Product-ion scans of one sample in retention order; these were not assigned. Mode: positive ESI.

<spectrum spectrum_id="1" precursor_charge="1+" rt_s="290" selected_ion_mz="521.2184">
<productMz>225.177 264.270 265.268 268.120 280.216 309.214 405.353 419.157 423.096 433.180 446.982 460.432 461.143 462.129 463.180 476.756 478.488 485.657 490.982 502.460 503.421 504.299</productMz>
<RelativeIntensity>5 29 9 5 8 7 5 6 12 6 5 9 7 5 9 5 5 6 5 100 67 47</RelativeIntensity>
</spectrum>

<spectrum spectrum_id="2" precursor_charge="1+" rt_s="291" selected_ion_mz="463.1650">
<productMz>275.024 351.105 407.094 445.295</productMz>
<RelativeIntensity>14 6 100 6</RelativeIntensity>
</spectrum>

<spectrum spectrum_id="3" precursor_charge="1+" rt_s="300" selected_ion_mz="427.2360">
<productMz>111.053 125.030 128.957 165.002 168.946 269.136 287.092 307.113 315.114 328.652 339.138 353.163 365.230 367.050 369.154 370.090 381.421 382.978 409.181 410.294 417.322 418.488</productMz>
<RelativeIntensity>13 8 14 8 11 100 20 8 11 16 12 17 10 39 29 10 16 12 79 48 9 20</RelativeIntensity>
</spectrum>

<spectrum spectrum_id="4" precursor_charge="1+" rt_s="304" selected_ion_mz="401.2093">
<productMz>101.060 189.031 241.063 245.094 301.156 401.209</productMz>
<RelativeIntensity>2 20 4 42 2 100</RelativeIntensity>
</spectrum>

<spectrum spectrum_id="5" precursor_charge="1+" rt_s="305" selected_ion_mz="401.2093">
<productMz>189.074 245.072 257.158 299.063 300.226 301.237 341.357 343.211 344.945 356.954 383.334</productMz>
<RelativeIntensity>30 100 5 4 4 20 6 8 13 4 29</RelativeIntensity>
</spectrum>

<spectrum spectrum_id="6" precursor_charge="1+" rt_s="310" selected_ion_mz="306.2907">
<productMz>95.021 97.129 117.916 124.019 125.070 126.876 143.086 191.210 207.247 219.220 220.990 236.279 243.058 243.868 245.788 250.044 265.173 270.913 274.121 278.191 288.241 289.167</productMz>
<RelativeIntensity>5 8 12 8 55 32 7 10 73 6 58 15 8 18 16 7 12 10 13 15 69 100</RelativeIntensity>
</spectrum>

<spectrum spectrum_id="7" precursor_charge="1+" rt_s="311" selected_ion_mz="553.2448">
<productMz>454.959 468.265 492.907 495.099 495.936 508.935 534.152 535.152</productMz>
<RelativeIntensity>5 5 13 100 8 8 4 17</RelativeIntensity>
</spectrum>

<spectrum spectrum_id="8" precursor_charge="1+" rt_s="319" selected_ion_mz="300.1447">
<productMz>98.005 110.984 114.112 117.053 123.956 149.105 158.896 186.038 190.181 195.103 198.121 216.204 225.107 240.201 243.276 254.151 258.168 264.131 269.136 272.322 282.191 283.129</productMz>
<RelativeIntensity>5 5 5 6 4 5 5 11 5 8 8 8 4 28 6 10 6 4 8 9 81 100</RelativeIntensity>
</spectrum>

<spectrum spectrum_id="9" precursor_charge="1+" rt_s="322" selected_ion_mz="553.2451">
<productMz>291.196 318.231 332.043 423.232 433.366 453.043 455.247 464.457 475.882 480.857 489.441 493.144 494.148 495.321 507.392 508.910 517.213 534.656 535.558 536.475 542.213 545.578</productMz>
<RelativeIntensity>7 11 9 7 11 7 12 11 10 13 10 71 13 100 7 20 12 25 40 10 11 9</RelativeIntensity>
</spectrum>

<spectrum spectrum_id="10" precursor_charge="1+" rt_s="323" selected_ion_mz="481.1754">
<productMz>181.026 189.031 245.094 369.052 425.113 481.170</productMz>
<RelativeIntensity>42 32 62 12 100 18</RelativeIntensity>
</spectrum>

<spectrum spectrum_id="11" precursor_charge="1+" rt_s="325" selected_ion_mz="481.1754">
<productMz>423.173 425.038 462.393 463.329 464.167 472.307</productMz>
<RelativeIntensity>7 100 6 12 8 11</RelativeIntensity>
</spectrum>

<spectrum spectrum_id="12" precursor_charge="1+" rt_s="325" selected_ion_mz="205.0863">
<productMz>118.109 121.101 135.117 141.887 148.845 178.962 205.088</productMz>
<RelativeIntensity>10 15 17 13 11 28 100</RelativeIntensity>
</spectrum>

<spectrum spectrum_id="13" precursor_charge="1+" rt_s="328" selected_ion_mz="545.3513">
<productMz>277.108 311.127 334.279 355.134 385.217 394.906 415.172 419.052 455.167 459.922 460.876 481.921 485.118 486.037 487.158 499.155 501.097 506.816 509.368 526.702 527.322 528.197</productMz>
<RelativeIntensity>10 16 11 14 11 10 15 10 11 35 18 12 55 29 38 11 22 10 13 23 100 26</RelativeIntensity>
</spectrum>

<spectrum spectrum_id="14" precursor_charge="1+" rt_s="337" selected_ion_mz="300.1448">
<productMz>90.015 101.003 113.840 122.919 125.101 167.078 171.963 182.927 194.924 196.240 213.245 228.017 229.159 240.280 241.153 243.275 256.250 257.821 259.218 268.256 282.279 283.262</productMz>
<RelativeIntensity>7 5 12 5 6 9 5 7 5 5 5 13 12 10 26 7 8 22 15 13 83 100</RelativeIntensity>
</spectrum>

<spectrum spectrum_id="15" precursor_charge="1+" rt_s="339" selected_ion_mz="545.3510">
<productMz>184.041 186.051 255.263 269.211 283.255 286.176 415.267 424.020 425.358 433.345 447.200 457.400 484.272 485.181 486.235 487.251 509.224 513.273 526.392 527.473 528.448 533.951</productMz>
<RelativeIntensity>23 18 13 12 15 11 17 13 16 18 14 15 12 68 13 61 14 11 42 100 12 13</RelativeIntensity>
</spectrum>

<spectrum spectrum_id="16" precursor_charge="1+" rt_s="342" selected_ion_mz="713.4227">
<productMz>216.017 242.072 298.100 416.060 499.307 500.271 569.553 581.331 653.258 654.445 655.214 669.336 695.495</productMz>
<RelativeIntensity>59 7 94 7 100 11 5 30 5 5 4 6 10</RelativeIntensity>
</spectrum>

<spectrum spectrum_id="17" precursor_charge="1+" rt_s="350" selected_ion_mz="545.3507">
<productMz>183.937 299.094 322.929 342.167 345.151 357.210 393.266 413.280 431.020 441.295 475.213 484.867 486.154 487.380 500.975 509.309 526.335 527.272 528.201 529.671 534.140 536.204</productMz>
<RelativeIntensity>48 11 10 21 10 16 11 25 10 14 10 58 49 27 21 42 84 100 24 10 44 12</RelativeIntensity>
</spectrum>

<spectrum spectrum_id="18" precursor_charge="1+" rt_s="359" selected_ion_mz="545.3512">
<productMz>181.165 184.059 185.011 207.090 231.002 373.233 385.164 445.356 469.235 473.055 479.346 483.248 483.969 485.142 486.237 487.043 489.190 501.133 509.092 513.051 526.358 527.296</productMz>
<RelativeIntensity>9 20 24 7 12 9 9 10 8 9 8 11 8 14 32 15 10 14 7 9 100 48</RelativeIntensity>
</spectrum>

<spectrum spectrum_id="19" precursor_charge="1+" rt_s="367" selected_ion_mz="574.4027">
<productMz>133.086 219.934 375.172 431.235 461.679 487.295 557.370 561.916</productMz>
<RelativeIntensity>5 4 100 73 5 19 4 4</RelativeIntensity>
</spectrum>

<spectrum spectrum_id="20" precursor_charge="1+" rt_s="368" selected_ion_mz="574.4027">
<productMz>298.199 317.301 375.004 431.197 477.017 481.329 487.118 488.976 514.122 516.211 530.306 539.379 542.310 556.146 557.210 565.469</productMz>
<RelativeIntensity>4 5 6 25 7 8 100 6 4 15 5 6 5 17 7 5</RelativeIntensity>
</spectrum>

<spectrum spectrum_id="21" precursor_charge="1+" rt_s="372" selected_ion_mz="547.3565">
<productMz>406.265 475.316 486.831 487.485 488.429 489.244 503.129 511.393 517.566 529.255 530.338 538.446</productMz>
<RelativeIntensity>4 7 9 25 6 5 5 5 5 46 100 19</RelativeIntensity>
</spectrum>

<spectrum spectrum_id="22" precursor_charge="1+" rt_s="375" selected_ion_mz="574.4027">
<productMz>117.104 375.172 431.235 487.298 542.102</productMz>
<RelativeIntensity>5 100 75 19 5</RelativeIntensity>
</spectrum>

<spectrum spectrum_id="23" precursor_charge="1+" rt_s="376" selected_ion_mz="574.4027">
<productMz>277.155 375.189 431.157 485.154 487.154 489.041 514.124 515.229 555.483 556.440 557.264 565.058 566.039</productMz>
<RelativeIntensity>4 5 46 5 100 5 6 5 5 12 9 16 7</RelativeIntensity>
</spectrum>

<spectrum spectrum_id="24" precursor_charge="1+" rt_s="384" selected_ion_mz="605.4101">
<productMz>545.175 546.226 547.219 587.203 588.292</productMz>
<RelativeIntensity>8 20 100 12 19</RelativeIntensity>
</spectrum>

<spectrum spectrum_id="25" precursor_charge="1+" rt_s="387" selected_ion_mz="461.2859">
<productMz>84.996 137.087 229.011 265.073 269.839 289.170 303.167 311.184 313.021 365.280 375.859 383.396 387.180 401.820 403.196 405.193 416.717 419.087 425.306 442.133 443.199 444.326</productMz>
<RelativeIntensity>11 8 26 12 10 46 14 26 11 25 7 12 12 6 20 40 32 35 12 24 100 32</RelativeIntensity>
</spectrum>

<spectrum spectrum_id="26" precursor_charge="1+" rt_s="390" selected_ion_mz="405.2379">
<productMz>275.184 329.289 330.302 331.164 363.215</productMz>
<RelativeIntensity>6 16 40 100 15</RelativeIntensity>
</spectrum>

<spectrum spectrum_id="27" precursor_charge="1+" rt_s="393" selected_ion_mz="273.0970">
<productMz>156.976 184.985 213.051 216.969</productMz>
<RelativeIntensity>16 17 22 100</RelativeIntensity>
</spectrum>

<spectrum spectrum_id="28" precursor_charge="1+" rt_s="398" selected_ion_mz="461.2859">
<productMz>127.095 141.017 161.084 175.158 210.148 212.214 255.298 273.261 283.111 335.346 347.414 348.274 359.361 373.210 392.280 402.267 410.446 426.187 429.288 432.746 434.298 443.360</productMz>
<RelativeIntensity>15 30 13 27 14 11 18 28 16 12 16 17 23 24 28 19 29 18 13 22 11 100</RelativeIntensity>
</spectrum>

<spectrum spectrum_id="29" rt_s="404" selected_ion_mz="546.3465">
<productMz>184.017 185.021 527.320 528.288 529.297</productMz>
<RelativeIntensity>35 11 100 74 19</RelativeIntensity>
</spectrum>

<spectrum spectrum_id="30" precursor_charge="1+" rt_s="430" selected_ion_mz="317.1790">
<productMz>88.985 127.946 153.094 171.111 211.062 212.218 217.106 230.003 242.141 243.160 255.215 257.163 257.978 259.299 268.191 271.162 281.095 285.134 289.285 298.220 299.139 300.187</productMz>
<RelativeIntensity>10 13 8 10 8 10 8 8 10 9 12 19 13 13 19 15 10 17 18 17 100 40</RelativeIntensity>
</spectrum>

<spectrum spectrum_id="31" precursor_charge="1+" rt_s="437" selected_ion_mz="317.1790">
<productMz>123.064 155.018 159.068 186.917 190.086 197.064 201.133 203.129 216.987 229.101 245.014 257.255 258.166 267.818 271.155 275.263 276.256 281.141 285.274 286.847 295.860 300.254</productMz>
<RelativeIntensity>26 31 23 16 23 37 18 16 28 17 30 52 35 100 24 31 17 16 27 79 15 21</RelativeIntensity>
</spectrum>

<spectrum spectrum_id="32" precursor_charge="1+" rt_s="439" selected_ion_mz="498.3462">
<productMz>184.005 185.017 185.986 478.266 479.308 480.291</productMz>
<RelativeIntensity>80 39 25 4 14 100</RelativeIntensity>
</spectrum>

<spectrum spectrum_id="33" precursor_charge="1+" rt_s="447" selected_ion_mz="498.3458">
<productMz>104.026 183.993 184.962 479.258 480.194</productMz>
<RelativeIntensity>8 30 10 100 27</RelativeIntensity>
</spectrum>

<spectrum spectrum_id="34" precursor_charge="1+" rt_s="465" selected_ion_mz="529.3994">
<productMz>104.107 105.110 184.074 185.077 512.393</productMz>
<RelativeIntensity>38 7 100 19 9</RelativeIntensity>
</spectrum>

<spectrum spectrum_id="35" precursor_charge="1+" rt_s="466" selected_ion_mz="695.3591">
<productMz>213.094 247.149 353.173 411.492 480.253 484.341 518.591 522.428 543.279 544.311 591.972 607.381 619.372 635.469 637.516 657.063 660.629 676.316 677.392 678.404 684.266 686.681</productMz>
<RelativeIntensity>13 21 12 50 15 16 25 20 17 19 42 28 29 17 68 23 16 17 100 45 22 34</RelativeIntensity>
</spectrum>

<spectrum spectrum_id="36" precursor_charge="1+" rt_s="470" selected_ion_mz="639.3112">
<productMz>394.089 395.092 526.185 527.187 582.246 583.250 639.312</productMz>
<RelativeIntensity>7 7 12 27 20 100 16</RelativeIntensity>
</spectrum>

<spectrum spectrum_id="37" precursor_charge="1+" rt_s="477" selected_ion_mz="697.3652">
<productMz>475.275 505.104 507.287 567.278 581.129 608.733 609.428 636.233 637.232 638.284 639.293 655.401 659.205 660.289 679.255 680.344 688.337</productMz>
<RelativeIntensity>4 4 5 4 6 7 4 11 100 16 28 5 15 14 24 8 15</RelativeIntensity>
</spectrum>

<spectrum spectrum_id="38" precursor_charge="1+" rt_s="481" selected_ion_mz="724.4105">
<productMz>325.299 413.361 444.255 533.360 574.502 623.311 629.251 637.194 639.219 640.389 649.369 660.628 663.192 666.336 667.366 681.170 688.376 692.403 705.488 706.414 707.497 724.413</productMz>
<RelativeIntensity>5 6 5 11 6 5 5 100 43 9 6 5 12 8 12 5 5 5 7 55 30 38</RelativeIntensity>
</spectrum>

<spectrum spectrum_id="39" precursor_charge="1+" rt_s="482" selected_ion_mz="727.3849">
<productMz>283.108 313.118 369.183 525.152 557.208 581.222 613.270 669.332 727.386</productMz>
<RelativeIntensity>5 5 37 6 17 4 74 100 6</RelativeIntensity>
</spectrum>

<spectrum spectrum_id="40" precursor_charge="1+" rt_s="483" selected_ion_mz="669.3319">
<productMz>181.026 245.094 283.110 313.121 369.183 557.208 613.270 669.333</productMz>
<RelativeIntensity>17 7 12 28 100 54 98 47</RelativeIntensity>
</spectrum>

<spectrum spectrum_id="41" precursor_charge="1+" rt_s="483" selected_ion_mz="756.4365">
<productMz>283.110 313.120 369.183 557.208 613.271 614.276 669.333 670.339</productMz>
<RelativeIntensity>4 9 51 28 99 8 100 10</RelativeIntensity>
</spectrum>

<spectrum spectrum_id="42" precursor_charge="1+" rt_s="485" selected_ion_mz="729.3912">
<productMz>100.107 174.222 254.154 309.375 323.938 365.321 365.336 369.183 370.187 371.191 554.964 558.208 613.268 614.273 615.276 670.334 671.339 724.789</productMz>
<RelativeIntensity>5 5 6 6 6 5 5 20 20 8 6 20 12 54 62 63 100 6</RelativeIntensity>
</spectrum>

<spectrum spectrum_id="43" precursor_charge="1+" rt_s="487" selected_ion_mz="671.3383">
<productMz>181.026 182.030 189.031 245.094 246.098 283.110 284.113 313.120 314.124 315.126 369.183 370.187 371.189 557.208 558.211 559.213 613.268 614.273 615.276 671.340</productMz>
<RelativeIntensity>26 6 4 9 6 11 9 26 23 7 67 96 39 14 55 39 13 100 88 53</RelativeIntensity>
</spectrum>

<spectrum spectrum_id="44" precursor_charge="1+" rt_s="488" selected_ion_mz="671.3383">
<productMz>369.166 370.171 558.194 613.615 614.306 615.120</productMz>
<RelativeIntensity>4 6 6 23 100 25</RelativeIntensity>
</spectrum>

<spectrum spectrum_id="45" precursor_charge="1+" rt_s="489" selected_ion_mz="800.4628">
<productMz>520.177 523.291 666.276 669.306 670.371 671.264 701.024 712.340 713.540 714.683 715.350 718.135 740.438 741.350 742.372 764.276 767.638 768.360 769.129 782.400 783.455 791.245</productMz>
<RelativeIntensity>11 9 10 84 100 46 12 11 22 18 20 10 25 16 11 22 9 10 13 25 21 36</RelativeIntensity>
</spectrum>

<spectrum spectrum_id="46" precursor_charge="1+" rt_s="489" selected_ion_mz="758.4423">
<productMz>90.118 181.026 184.073 313.120 314.124 369.182 370.186 371.189 477.099 495.116 557.204 558.208 559.213 613.271 614.272 615.276 670.334 671.339 673.362</productMz>
<RelativeIntensity>6 4 18 9 6 29 36 27 4 4 5 19 24 7 43 97 28 100 8</RelativeIntensity>
</spectrum>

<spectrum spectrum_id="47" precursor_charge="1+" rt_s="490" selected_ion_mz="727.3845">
<productMz>369.183 555.527 557.206 613.270 615.518 649.418 669.333 727.394</productMz>
<RelativeIntensity>35 4 15 88 4 4 100 7</RelativeIntensity>
</spectrum>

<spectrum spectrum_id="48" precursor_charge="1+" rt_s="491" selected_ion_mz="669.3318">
<productMz>181.026 245.094 283.110 313.120 369.182 557.207 613.269 669.332</productMz>
<RelativeIntensity>16 7 12 28 100 54 98 48</RelativeIntensity>
</spectrum>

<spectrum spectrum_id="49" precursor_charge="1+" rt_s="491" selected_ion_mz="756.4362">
<productMz>313.120 369.183 557.207 613.269 669.332</productMz>
<RelativeIntensity>9 51 25 99 100</RelativeIntensity>
</spectrum>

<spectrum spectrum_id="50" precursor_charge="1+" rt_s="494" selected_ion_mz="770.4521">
<productMz>669.268 671.403 751.861</productMz>
<RelativeIntensity>100 4 4</RelativeIntensity>
</spectrum>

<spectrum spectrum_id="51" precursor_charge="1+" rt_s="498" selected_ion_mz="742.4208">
<productMz>180.820 184.075 244.983 247.195 285.300 291.187 300.688 312.101 330.381 347.726 369.184 422.653 557.208 600.245 613.270 646.751 669.332</productMz>
<RelativeIntensity>5 9 6 6 5 4 5 5 5 5 39 5 26 5 99 5 100</RelativeIntensity>
</spectrum>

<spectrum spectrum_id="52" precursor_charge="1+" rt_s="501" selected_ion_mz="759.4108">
<productMz>241.063 245.094 371.198 401.209 701.359</productMz>
<RelativeIntensity>10 17 4 100 14</RelativeIntensity>
</spectrum>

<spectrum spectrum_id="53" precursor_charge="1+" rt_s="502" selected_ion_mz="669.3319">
<productMz>181.026 245.094 283.110 313.120 369.183 557.207 613.270 669.332</productMz>
<RelativeIntensity>17 7 11 28 100 54 98 46</RelativeIntensity>
</spectrum>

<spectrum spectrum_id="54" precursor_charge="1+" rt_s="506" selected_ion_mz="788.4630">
<productMz>189.031 241.063 245.094 401.209 701.358</productMz>
<RelativeIntensity>5 12 20 100 10</RelativeIntensity>
</spectrum>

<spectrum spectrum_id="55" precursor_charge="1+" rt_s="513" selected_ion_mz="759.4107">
<productMz>189.031 241.063 245.094 401.209 701.357</productMz>
<RelativeIntensity>4 11 18 100 14</RelativeIntensity>
</spectrum>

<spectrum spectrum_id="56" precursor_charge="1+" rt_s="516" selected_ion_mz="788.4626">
<productMz>189.031 241.063 245.094 371.198 401.209 701.359</productMz>
<RelativeIntensity>5 12 20 4 100 13</RelativeIntensity>
</spectrum>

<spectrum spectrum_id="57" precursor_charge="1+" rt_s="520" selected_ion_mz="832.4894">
<productMz>267.007 341.957 355.070 429.019 502.967 698.172 747.247 748.005 750.487 761.427 765.275 772.412 773.357 774.461 789.319 790.330 795.432 800.427 801.097 810.777 814.770 815.514</productMz>
<RelativeIntensity>31 27 100 22 33 23 81 43 43 25 21 25 24 68 36 33 30 27 19 19 67 92</RelativeIntensity>
</spectrum>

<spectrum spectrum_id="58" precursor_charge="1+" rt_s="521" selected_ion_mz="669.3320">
<productMz>181.026 245.094 283.110 313.120 369.183 557.207 613.270 669.332</productMz>
<RelativeIntensity>18 7 12 30 100 55 95 43</RelativeIntensity>
</spectrum>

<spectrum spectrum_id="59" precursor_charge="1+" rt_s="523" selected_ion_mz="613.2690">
<productMz>181.026 189.031 227.047 245.094 283.110 313.120 369.183 501.144 557.207 613.270</productMz>
<RelativeIntensity>8 5 5 9 14 100 32 9 86 40</RelativeIntensity>
</spectrum>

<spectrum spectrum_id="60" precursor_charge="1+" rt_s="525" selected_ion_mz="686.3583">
<productMz>431.055 459.198 546.294 556.424 571.416 600.572 601.197 602.109 623.177 626.217 628.428 651.256 667.635 668.456 669.435 686.364</productMz>
<RelativeIntensity>7 9 7 5 10 5 9 6 5 4 17 7 6 16 100 70</RelativeIntensity>
</spectrum>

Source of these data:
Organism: Homo sapiens
Instrument: LTQ Velos ETD
Clinical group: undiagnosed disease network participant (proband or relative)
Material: blood plasma
Method: LC-MS/MS lipidomics positive mode
Project: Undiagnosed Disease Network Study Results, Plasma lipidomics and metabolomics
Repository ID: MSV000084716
